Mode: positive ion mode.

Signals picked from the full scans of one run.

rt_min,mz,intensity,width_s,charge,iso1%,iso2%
14.78,144.969,1.5e1,5,-,-,-
14.78,314.279,1.5e1,4,-,-,-
14.78,149.024,8.6e0,5,-,-,-
14.79,146.980,8.9e0,7,-,-,-
14.79,170.096,6.1e0,3,-,-,-
14.80,142.992,2.2e1,4,-,-,-
14.80,584.607,6.1e0,5,-,-,-
14.80,456.461,6.1e0,3,-,-,-
14.80,687.643,5.1e0,5,-,-,-
14.80,440.434,3.9e0,5,-,-,-
14.81,590.553,1.5e1,4,-,-,-
14.81,520.492,1.3e1,4,-,-,-
14.81,391.801,7.1e0,4,-,-,-
14.81,497.499,5.1e0,4,-,-,-
14.81,658.484,4.1e0,4,-,-,-
14.81,519.480,4.1e0,5,-,-,-
14.82,594.594,1.2e1,5,-,-,-
14.82,576.518,9.1e0,3,-,-,-
14.82,484.480,9.1e0,4,-,-,-
14.82,187.989,7.1e0,6,-,-,-
14.82,518.493,5.1e0,4,-,-,-
14.82,580.578,1.5e1,4,-,-,-
14.83,485.294,1.5e1,5,-,-,-
14.83,103.959,8.0e0,9,-,-,-
14.83,167.981,6.1e0,3,-,-,-
14.84,102.128,1.2e1,14,-,-,-
14.84,313.903,1.2e1,6,-,-,-
14.84,662.652,9.1e0,4,-,-,-
14.84,112.967,6.1e0,5,-,-,-
14.85,245.880,3.3e1,3,-,-,-
14.85,606.589,1.1e1,4,-,-,-
14.85,498.494,8.9e0,5,-,-,-
14.85,490.424,7.1e0,3,-,-,-
14.86,314.271,1.5e1,5,-,-,-
14.86,160.973,9.1e0,3,-,-,-
14.87,241.886,3.2e1,9,-,-,-
14.87,639.132,1.6e1,5,-,-,-
14.87,554.556,1.4e1,5,-,-,-
14.87,578.554,1.3e1,6,-,-,-
14.87,688.665,4.8e0,4,-,-,-
14.87,715.191,1.2e1,7,-,-,-
14.87,678.692,9.1e0,3,-,-,-
14.88,618.576,1.5e1,4,-,-,-
14.88,480.444,1.1e1,2,-,-,-
14.89,172.992,9.1e0,7,-,-,-
14.90,144.984,3.8e1,7,-,-,-
14.91,244.891,1.3e1,4,-,-,-
14.91,147.950,7.7e0,10,-,-,-
14.92,620.591,1.1e1,5,-,-,-
14.92,528.538,8.1e0,5,-,-,-
14.92,525.508,7.1e0,6,-,-,-
14.93,508.478,1.9e1,11,-,-,-
14.93,117.961,1.5e1,4,-,-,-
14.93,618.596,1.4e1,3,-,-,-
14.93,578.571,1.3e1,3,-,-,-
14.93,154.966,1.3e1,3,-,-,-
14.93,563.527,1.0e1,6,-,-,-
14.93,543.214,1.0e1,4,-,-,-
14.93,109.518,7.3e0,7,-,-,-
14.93,110.020,2.9e1,8,-,-,-
14.93,468.455,1.3e1,6,-,-,-
14.94,158.966,2.2e1,7,-,-,-
14.94,113.968,1.8e1,3,-,-,-
14.94,637.309,1.7e1,4,-,-,-
14.94,540.197,6.1e0,4,-,-,-
14.95,313.905,1.6e1,7,-,-,-
14.95,113.515,1.1e1,6,-,-,-
14.95,602.565,9.1e0,4,-,-,-
14.95,707.467,5.1e0,4,-,-,-
14.96,548.509,1.3e1,4,-,-,-
14.96,624.633,9.4e0,6,-,-,-
14.96,178.992,9.1e0,5,-,-,-
14.97,142.991,3.3e1,6,-,-,-
14.97,138.980,2.5e1,7,-,-,-
14.97,646.618,1.2e1,7,-,-,-
14.97,630.608,1.0e1,3,-,-,-
14.97,511.505,1.0e1,4,-,-,-
14.97,112.964,9.1e0,5,-,-,-
14.97,102.504,8.9e0,6,-,-,-
14.98,285.919,1.4e1,5,-,-,-
14.98,646.639,1.3e1,4,-,-,-
14.98,247.877,1.2e1,2,-,-,-
14.98,453.792,2.7e1,5,-,-,-
14.98,244.889,1.9e1,4,-,-,-
14.98,562.533,1.4e1,3,-,-,-
14.99,582.595,1.9e1,4,-,-,-
14.99,564.558,1.8e1,5,-,-,-
14.99,302.979,1.3e1,3,-,-,-
14.99,124.963,1.2e1,3,-,-,-
15.00,453.784,2.3e1,4,-,-,-
15.00,117.966,1.9e1,7,-,-,-
15.00,507.474,8.1e0,7,-,-,-
15.01,507.271,3.8e1,2,-,-,-
15.01,496.499,2.4e1,3,-,-,-
15.01,610.622,1.1e1,4,1,55,-
15.01,163.997,9.1e0,2,-,-,-
15.02,520.469,1.8e1,9,-,-,-
15.02,100.959,1.8e1,6,-,-,-
15.02,608.607,1.5e1,10,-,-,-
15.02,570.482,9.1e0,5,-,-,-
15.03,538.541,2.3e1,5,-,-,-
15.03,167.990,1.3e1,9,-,-,-
15.03,537.522,1.0e1,5,-,-,-
15.04,138.976,3.1e1,5,-,-,-
15.04,524.512,1.8e1,10,-,-,-
15.04,301.134,6.1e0,5,-,-,-
15.04,158.973,2.5e1,4,-,-,-
15.04,314.274,1.9e1,6,-,-,-
15.04,610.608,1.5e1,3,-,-,-
15.04,246.882,1.2e1,5,-,-,-
15.05,637.294,1.6e1,4,-,-,-
15.05,160.983,1.0e1,5,-,-,-
15.05,188.977,9.1e0,3,-,-,-
15.06,510.493,2.0e1,5,-,-,-
15.06,102.128,1.6e1,4,-,-,-
15.06,137.963,1.2e1,4,-,-,-
15.07,156.990,3.0e1,12,-,-,-
15.07,494.806,1.8e1,7,-,-,-
15.07,454.423,1.4e1,6,-,-,-
15.07,702.680,1.0e1,6,-,-,-
15.07,110.927,8.1e0,3,-,-,-
15.08,109.520,1.5e1,5,-,-,-
15.08,113.512,1.4e1,5,-,-,-
15.08,621.603,1.3e1,7,-,-,-
15.08,616.569,1.2e1,5,-,-,-
15.08,126.970,9.1e0,4,-,-,-
15.08,112.766,8.3e0,4,-,-,-
15.09,102.131,1.7e1,7,-,-,-
15.09,927.253,1.4e1,11,-,-,-
15.09,572.512,1.2e1,4,-,-,-
15.10,100.338,5.1e0,4,-,-,-
15.11,241.887,3.2e1,6,-,-,-
15.11,313.901,2.5e1,4,-,-,-
15.12,660.645,1.5e1,5,-,-,-
15.12,658.625,1.5e1,4,-,-,-
15.12,515.343,8.1e0,4,-,-,-
15.13,138.979,3.8e1,8,-,-,-
15.13,564.556,2.5e1,5,-,-,-
15.13,554.561,2.1e1,3,-,-,-
15.13,485.282,1.6e1,8,-,-,-
15.13,539.537,1.3e1,6,-,-,-
15.13,182.189,9.1e0,3,-,-,-
15.14,498.492,1.4e1,4,-,-,-
15.14,137.966,1.4e1,10,-,-,-
15.14,590.563,1.3e1,5,-,-,-
15.14,102.506,1.2e1,9,-,-,-
15.14,579.562,9.1e0,4,-,-,-
15.15,117.960,2.7e1,22,-,-,-
15.15,576.549,2.5e1,4,-,-,-
15.15,100.958,2.2e1,7,-,-,-
15.15,183.962,2.1e1,8,-,-,-
15.15,522.511,2.1e1,3,-,-,-
15.15,113.515,1.6e1,3,-,-,-
15.15,467.261,1.5e1,4,-,-,-
15.15,593.566,1.1e1,3,-,-,-
15.15,637.307,9.5e0,7,-,-,-
15.15,165.988,3.6e1,4,-,-,-
15.15,244.892,2.8e1,5,-,-,-
15.15,338.341,2.5e1,4,-,-,-
15.15,540.535,2.4e1,6,-,-,-
15.15,596.620,1.6e1,4,-,-,-
15.15,532.481,1.2e1,4,-,-,-
15.16,535.504,1.1e1,7,-,-,-
15.17,524.519,3.1e1,7,-,-,-
15.17,124.965,1.2e1,3,-,-,-
15.17,136.016,6.5e0,6,-,-,-
15.18,103.957,2.0e1,15,-,-,-
15.18,520.480,1.9e1,5,-,-,-
15.18,662.653,1.5e1,3,-,-,-
15.18,109.521,1.2e1,6,-,-,-
15.18,642.581,1.0e1,3,-,-,-
15.19,532.490,1.7e1,4,-,-,-
15.19,112.963,1.5e1,6,-,-,-
15.19,575.416,6.1e0,4,-,-,-
15.20,541.209,2.3e1,4,-,-,-
15.20,111.696,1.6e1,4,-,-,-
15.20,539.206,1.1e1,4,-,-,-
15.20,111.333,7.1e0,5,-,-,-
15.20,453.783,3.7e1,9,-,-,-
15.20,146.979,2.3e1,5,-,-,-
15.20,927.232,2.2e1,5,-,-,-
15.20,526.534,1.7e1,4,-,-,-
15.20,612.553,8.1e0,4,-,-,-
15.21,522.500,2.5e1,12,-,-,-
15.21,618.575,1.8e1,4,-,-,-
15.21,648.637,1.7e1,6,-,-,-
15.21,579.578,1.1e1,10,-,-,-
15.22,536.515,3.0e1,15,-,-,-
15.22,112.968,1.8e1,5,-,-,-
15.23,580.573,2.2e1,6,-,-,-
15.24,551.542,1.3e1,5,-,-,-
15.24,518.458,1.2e1,3,-,-,-
15.24,404.824,8.1e0,6,-,-,-
15.25,538.542,2.5e1,5,-,-,-
15.25,496.477,2.5e1,6,-,-,-
15.25,618.596,2.4e1,4,-,-,-
15.25,606.579,2.4e1,4,-,-,-
15.26,658.610,1.7e1,5,-,-,-
15.26,541.546,1.3e1,3,-,-,-
15.26,285.911,1.2e1,5,-,-,-
15.26,593.583,1.2e1,4,-,-,-
15.26,539.522,1.3e1,4,-,-,-
15.26,676.694,1.1e1,7,-,-,-
15.26,471.339,9.2e0,5,-,-,-
15.26,161.975,6.1e0,5,-,-,-
15.27,552.542,2.8e1,4,-,-,-
15.27,510.496,2.4e1,6,-,-,-
15.27,620.599,2.2e1,4,-,-,-
15.27,647.626,1.2e1,6,-,-,-
15.28,165.989,2.8e1,2,-,-,-
15.28,576.548,2.4e1,3,-,-,-
15.29,100.960,2.8e1,9,-,-,-
15.29,494.455,2.2e1,4,-,-,-
15.29,158.963,2.2e1,9,-,-,-
15.29,103.958,1.8e1,5,-,-,-
15.29,574.538,1.4e1,4,-,-,-
15.30,568.187,2.8e1,3,-,-,-
15.30,372.104,2.0e1,4,-,-,-
15.30,662.663,1.8e1,6,-,-,-
15.30,541.207,1.6e1,6,-,-,-
15.30,273.172,1.5e1,5,-,-,-
15.30,282.905,1.4e1,4,-,-,-
15.30,111.910,1.3e1,3,-,-,-
15.30,111.462,9.1e0,6,-,-,-
15.30,585.204,6.1e0,3,-,-,-
15.31,582.201,2.7e1,5,-,-,-
15.31,610.623,2.0e1,7,-,-,-
15.31,539.527,1.6e1,5,-,-,-
15.31,560.138,3.9e1,4,-,-,-
15.31,508.479,2.9e1,7,-,-,-
15.31,622.629,2.3e1,3,-,-,-
15.31,590.556,2.2e1,8,-,-,-
15.31,526.509,1.8e1,6,-,-,-
15.31,244.889,1.7e1,4,-,-,-
15.31,178.989,1.6e1,6,-,-,-
15.31,111.688,1.1e1,3,-,-,-
15.31,163.989,1.0e1,10,-,-,-
15.32,580.583,2.9e1,7,-,-,-
15.32,114.016,2.8e1,26,-,-,-
15.32,569.197,2.6e1,4,-,-,-
15.32,478.437,1.1e1,5,-,-,-
15.32,617.577,1.1e1,4,-,-,-
15.33,534.497,2.7e1,16,-,-,-
15.33,568.577,2.2e1,10,-,-,-
15.33,109.517,1.5e1,6,-,-,-
15.34,594.584,2.7e1,10,-,-,-
15.34,636.642,2.5e1,6,-,-,-
15.34,496.481,2.2e1,4,-,-,-
15.34,124.964,1.7e1,3,-,-,-
15.34,215.886,1.1e1,6,-,-,-
15.35,576.549,2.6e1,2,-,-,-
15.35,102.509,1.9e1,19,-,-,-
15.35,313.908,1.8e1,5,-,-,-
15.35,556.553,1.1e1,6,-,-,-
15.36,245.882,3.6e1,8,-,-,-
15.36,113.965,2.5e1,11,-,-,-
15.36,608.596,2.2e1,4,-,-,-
15.36,574.515,1.9e1,6,-,-,-
15.36,302.899,1.8e1,8,-,-,-
15.36,619.600,1.3e1,4,-,-,-
15.37,550.533,3.2e1,8,-,-,-
15.37,140.961,2.5e1,6,-,-,-
15.37,224.991,1.4e1,2,-,-,-
15.37,654.662,5.2e0,2,-,-,-
15.37,584.618,1.5e1,3,-,-,-
15.38,117.964,2.0e1,4,-,-,-
15.38,183.964,1.9e1,3,-,-,-
15.38,103.961,1.8e1,4,-,-,-
15.38,494.462,1.8e1,6,-,-,-
15.38,137.969,1.6e1,7,-,-,-
15.38,547.497,1.5e1,6,-,-,-
15.38,637.616,1.0e1,3,-,-,-
15.39,592.579,3.2e1,12,-,-,-
15.39,672.642,1.7e1,5,-,-,-
15.39,102.505,1.1e1,4,-,-,-
15.39,154.962,1.1e1,4,-,-,-
15.40,554.566,2.9e1,8,-,-,-
15.40,620.605,2.6e1,5,-,-,-
15.40,286.905,2.4e1,3,-,-,-
15.40,660.637,2.3e1,7,-,-,-
15.40,522.490,2.3e1,5,-,-,-
15.40,690.689,1.4e1,4,-,-,-
15.41,574.524,1.9e1,4,-,-,-
15.41,101.967,1.4e1,7,-,-,-
15.41,124.968,9.1e0,5,-,-,-
15.42,507.263,2.7e1,8,-,-,-
15.42,136.022,1.1e1,5,-,-,-
15.42,138.978,3.0e1,12,-,-,-
15.42,117.960,2.3e1,3,-,-,-
15.42,111.786,9.1e0,5,-,-,-
15.42,402.805,8.8e0,5,-,-,-
15.43,928.231,1.4e1,4,-,-,-
15.44,664.669,1.8e1,6,-,-,-
15.44,605.574,1.7e1,5,-,-,-
15.44,553.545,1.6e1,5,-,-,-
15.44,696.645,1.1e1,6,-,-,-
15.45,165.989,2.9e1,12,-,-,-
15.45,623.618,1.7e1,5,-,-,-
15.45,291.882,8.1e0,5,-,-,-
15.46,652.648,2.8e1,9,-,-,-
15.46,568.561,2.6e1,4,-,-,-
15.46,494.811,2.3e1,10,-,-,-
15.46,715.194,2.2e1,7,-,-,-
15.46,470.478,1.3e1,4,-,-,-
15.46,172.982,1.1e1,4,-,-,-
15.47,524.517,3.5e1,3,-,-,-
15.47,596.598,2.2e1,5,-,-,-
15.47,520.484,1.9e1,5,-,-,-
15.47,602.554,1.9e1,11,-,-,-
15.47,597.593,9.2e0,3,-,-,-
15.47,285.909,8.1e0,3,-,-,-
15.47,171.157,7.3e0,4,-,-,-
15.48,510.504,2.7e1,6,-,-,-
15.48,676.676,1.4e1,3,-,-,-
15.48,224.991,1.0e1,4,-,-,-
15.48,512.517,2.3e1,10,-,-,-
15.48,638.637,2.0e1,3,-,-,-
15.48,593.588,1.7e1,4,-,-,-
15.48,147.949,1.4e1,3,-,-,-
15.48,112.967,1.4e1,4,-,-,-
15.48,492.457,1.2e1,5,-,-,-
15.49,574.539,2.0e1,7,-,-,-
15.49,167.989,1.7e1,6,-,-,-
15.50,566.570,3.7e1,3,-,-,-
15.50,538.535,3.6e1,8,-,-,-
15.50,187.987,8.1e0,5,-,-,-
15.50,114.976,4.8e0,4,-,-,-
15.51,644.618,1.8e1,6,-,-,-
15.51,621.607,1.5e1,8,-,-,-
15.52,618.588,2.9e1,11,-,-,-
15.52,563.528,2.0e1,3,-,-,-
15.52,660.642,2.0e1,5,-,-,-
15.52,575.519,1.4e1,5,-,-,-
15.52,573.496,1.4e1,4,-,-,-
15.52,113.517,1.3e1,7,-,-,-
15.53,548.515,3.5e1,4,1,52,-
15.53,105.958,7.1e0,3,-,-,-
15.53,662.650,2.4e1,5,-,-,-
15.54,522.498,2.6e1,5,-,-,-
15.54,113.967,2.1e1,11,-,-,-
15.54,658.626,2.0e1,3,-,-,-
15.54,928.234,1.5e1,5,-,-,-
15.54,569.592,1.3e1,10,-,-,-
15.55,590.557,3.3e1,5,-,-,-
15.55,568.571,2.8e1,4,-,-,-
15.55,636.639,2.7e1,4,-,-,-
15.55,634.614,2.6e1,5,-,-,-
15.55,506.459,1.5e1,6,-,-,-
15.55,570.488,1.4e1,5,-,-,-
15.55,518.454,1.3e1,5,-,-,-
15.55,111.789,6.1e0,4,-,-,-
15.56,624.647,2.4e1,7,-,-,-
15.56,508.497,2.3e1,3,-,-,-
15.56,541.556,1.5e1,7,-,-,-
15.56,182.190,1.4e1,11,-,-,-
15.57,622.634,3.2e1,11,-,-,-
15.57,124.963,1.3e1,3,-,-,-
15.57,713.672,7.1e0,5,-,-,-
15.58,554.562,3.7e1,7,-,-,-
15.58,484.487,1.9e1,7,-,-,-
15.58,577.539,1.4e1,4,-,-,-
15.58,451.776,8.1e0,5,-,-,-
15.59,580.579,3.7e1,4,-,-,-
15.59,145.956,3.3e1,2,-,-,-
15.59,647.639,1.2e1,7,-,-,-
15.59,284.917,3.5e1,6,-,-,-
15.59,574.524,2.3e1,5,-,-,-
15.59,117.964,1.4e1,4,-,-,-
15.59,137.964,1.3e1,4,-,-,-
15.60,540.549,3.5e1,11,-,-,-
15.60,524.508,3.3e1,9,1,45,-
15.60,602.546,2.4e1,3,-,-,-
15.60,241.880,2.2e1,3,-,-,-
15.60,102.126,2.0e1,18,-,-,-
15.60,273.167,1.7e1,10,-,-,-
15.60,112.967,1.2e1,6,-,-,-
15.60,170.094,9.1e0,7,-,-,-
15.60,438.377,7.1e0,5,-,-,-
15.61,624.638,3.2e1,5,-,-,-
15.61,650.645,3.0e1,4,-,-,-
15.61,676.663,1.5e1,3,1,50,-
15.61,570.598,9.1e0,5,-,-,-
15.62,142.990,3.2e1,20,-,-,-
15.62,574.537,2.5e1,4,-,-,-
15.62,114.016,2.5e1,16,-,-,-
15.62,537.528,1.6e1,5,-,-,-
15.62,156.993,1.2e1,7,-,-,-
15.63,526.527,3.2e1,5,-,-,-
15.63,626.613,2.0e1,7,-,-,-
15.63,690.695,1.6e1,6,-,-,-
15.63,443.337,1.0e1,4,-,-,-
15.63,105.958,8.1e0,6,-,-,-
15.63,114.977,6.1e0,6,-,-,-
15.64,582.597,2.6e1,4,-,-,-
15.64,496.488,2.4e1,4,-,-,-
15.64,607.600,2.2e1,3,-,-,-
15.64,635.622,2.0e1,9,-,-,-
15.64,630.609,2.0e1,5,-,-,-
15.64,102.507,1.0e1,6,-,-,-
15.64,117.957,1.0e1,6,-,-,-
